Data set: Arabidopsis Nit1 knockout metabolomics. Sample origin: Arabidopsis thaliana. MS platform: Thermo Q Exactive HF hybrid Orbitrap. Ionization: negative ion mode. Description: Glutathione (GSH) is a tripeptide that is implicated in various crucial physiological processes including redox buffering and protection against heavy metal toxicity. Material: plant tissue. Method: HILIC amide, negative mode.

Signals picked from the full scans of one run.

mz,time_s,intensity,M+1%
133.013,771,8.6e5,-
101.023,775,7.1e5,-
128.034,777,1.7e6,-
112.984,778,5.2e5,-
128.034,778,1.8e6,-
133.013,778,8.2e5,-
401.899,778,4.6e5,-
112.984,780,5.0e5,-
133.013,783,8.5e5,-
112.984,786,5.4e5,-
128.034,788,1.7e6,-
112.984,790,5.2e5,-
128.034,790,1.7e6,-
128.034,796,1.7e6,-
128.034,798,1.6e6,-
112.984,800,4.7e5,4
128.034,801,1.8e6,-
133.013,803,7.5e5,-
128.034,803,1.7e6,-
112.984,805,4.9e5,-
128.034,807,1.7e6,-
231.943,807,1.4e6,-
168.886,807,2.9e5,-
161.045,811,2.7e5,-
112.984,813,4.6e5,-
128.034,819,1.8e6,-
316.921,819,7.1e5,-
112.984,819,4.4e5,-
133.013,823,6.4e5,-
417.873,825,3.2e5,-
128.034,825,1.8e6,-
101.023,826,5.4e5,-
100.932,829,2.7e5,-
112.984,831,4.2e5,-
100.932,831,3.0e5,-
133.013,834,5.1e5,-
119.946,836,2.5e5,-
100.932,837,3.3e5,-
112.984,838,3.8e5,-
100.932,841,3.3e5,-
128.034,841,1.8e6,-
100.932,842,3.8e5,-
116.927,843,2.6e5,-
119.946,844,2.8e5,-
128.034,844,1.7e6,-
128.034,845,1.8e6,-
100.932,846,4.1e5,-
119.946,846,2.5e5,-
116.927,848,2.6e5,-
100.932,848,4.4e5,-
128.034,850,1.9e6,-
128.034,852,2.0e6,-
112.984,852,3.8e5,-
119.946,852,3.3e5,-
101.023,852,5.6e5,-
112.984,854,4.0e5,3
116.927,854,3.2e5,-
134.894,855,2.9e5,-
119.946,856,3.4e5,-
116.927,857,3.1e5,-
128.034,858,1.7e6,-
133.013,859,5.4e5,-
112.984,861,4.4e5,-
128.034,863,1.8e6,-
128.034,866,2.0e6,-
133.013,866,5.5e5,-
115.920,869,3.8e5,-
128.034,870,1.9e6,-
119.946,870,6.1e5,-
100.932,871,1.2e6,-
144.922,871,3.5e5,-
134.894,871,3.5e5,-
112.984,872,4.5e5,-
144.922,874,3.8e5,2
116.927,876,4.6e5,-
128.034,877,1.9e6,-
119.946,877,7.0e5,-
100.932,878,1.3e6,-
128.034,878,2.0e6,0
133.013,879,5.7e5,-
134.894,879,3.1e5,-
144.922,881,4.5e5,-
112.985,881,4.0e5,-
128.034,883,2.0e6,-
133.013,885,5.8e5,-
115.920,887,5.7e5,-
144.922,887,4.9e5,-
128.034,888,2.0e6,-
134.894,888,3.5e5,-
133.013,888,6.0e5,-
121.943,888,2.8e5,-
112.984,888,4.8e5,-
115.920,890,5.4e5,-
101.023,892,4.4e5,-
112.984,893,4.5e5,-
128.034,894,2.1e6,-
133.013,894,5.8e5,-
144.922,894,4.9e5,-
134.894,894,3.3e5,-
119.946,898,8.9e5,-
128.034,898,1.9e6,-
121.943,898,2.9e5,-
